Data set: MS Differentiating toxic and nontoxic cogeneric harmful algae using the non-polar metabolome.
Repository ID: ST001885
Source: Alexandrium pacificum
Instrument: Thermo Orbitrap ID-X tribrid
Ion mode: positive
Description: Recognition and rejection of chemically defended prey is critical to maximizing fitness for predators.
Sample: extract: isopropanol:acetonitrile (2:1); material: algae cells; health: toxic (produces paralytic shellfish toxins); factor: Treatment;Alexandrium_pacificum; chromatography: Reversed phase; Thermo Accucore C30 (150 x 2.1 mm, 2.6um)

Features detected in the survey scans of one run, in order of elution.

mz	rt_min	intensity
576.484	3.45	8.4e5
494.566	3.45	8.2e5
664.624	3.45	7.5e5
566.551	3.46	3.3e6
636.629	3.46	3.2e6
650.645	3.46	2.3e6
594.582	3.46	2.1e6
540.499	3.46	1.6e6
636.593	3.46	1.4e6
954.703	3.46	1.2e6
680.655	3.46	1.1e6
696.650	3.46	9.7e5
709.654	3.46	7.1e5
764.604	3.47	3.8e6
866.578	3.47	2.0e6
622.577	3.47	1.4e6
666.640	3.47	1.3e6
871.641	3.47	9.1e5
631.434	3.47	7.4e5
856.630	3.48	3.7e6
603.460	3.48	7.7e5
796.666	3.48	7.3e5
598.504	3.49	3.4e6
837.584	3.49	2.9e6
596.561	3.49	2.8e6
638.478	3.49	2.0e6
581.478	3.49	1.9e6
495.441	3.49	1.6e6
813.607	3.49	1.6e6
654.509	3.49	1.6e6
605.478	3.49	1.6e6
549.524	3.49	1.6e6
744.520	3.49	1.5e6
579.535	3.49	1.3e6
563.467	3.49	1.3e6
824.604	3.49	1.2e6
738.661	3.49	1.2e6
584.525	3.49	1.0e6
625.596	3.49	9.7e5
512.467	3.49	9.2e5
482.457	3.49	9.0e5
552.499	3.49	8.8e5
465.430	3.49	8.1e5
541.502	3.49	7.4e5
669.622	3.49	7.3e5
822.718	3.49	7.0e5
669.586	3.49	7.0e5
1585.067	3.50	1.6e6
835.568	3.50	8.0e5
313.274	3.50	7.9e5
734.536	3.50	7.7e5
824.698	3.50	7.4e5
718.562	3.51	1.8e6
678.509	3.51	1.7e6
812.554	3.51	1.5e6
774.579	3.51	8.9e5
1568.041	3.51	8.4e5
789.479	3.52	2.0e6
1551.014	3.52	1.3e6
716.546	3.53	2.4e6
766.547	3.53	1.3e6
461.363	3.53	7.6e5
792.562	3.54	9.8e5
642.531	3.54	8.1e5
851.599	3.54	7.1e5
702.566	3.54	7.0e5
622.504	3.54	4.3e6
812.604	3.54	2.5e6
674.535	3.54	1.7e6
604.494	3.55	1.5e6
710.536	3.55	8.1e5
930.615	3.55	8.0e5
810.541	3.56	4.7e6
736.593	3.56	1.3e6
367.336	3.57	9.3e5
1094.683	3.58	4.8e6
509.456	3.58	9.5e5
807.574	3.59	3.8e6
762.528	3.59	2.4e6
750.528	3.59	1.9e6
173.448	3.59	1.4e6
700.551	3.60	1.6e6
900.560	3.61	2.8e6
812.604	3.61	2.1e6
655.493	3.61	9.3e5
631.433	3.61	8.4e5
524.504	3.61	7.4e5
867.594	3.62	3.7e6
672.520	3.62	1.3e6
479.446	3.62	8.3e5
840.635	3.63	3.9e6
496.472	3.63	7.4e5
1083.790	3.64	4.0e6
575.445	3.64	1.4e6
696.614	3.64	9.2e5
621.512	3.64	8.6e5
1061.808	3.65	4.8e6
604.461	3.65	1.8e6
748.549	3.65	1.4e6
1496.088	3.65	1.1e6
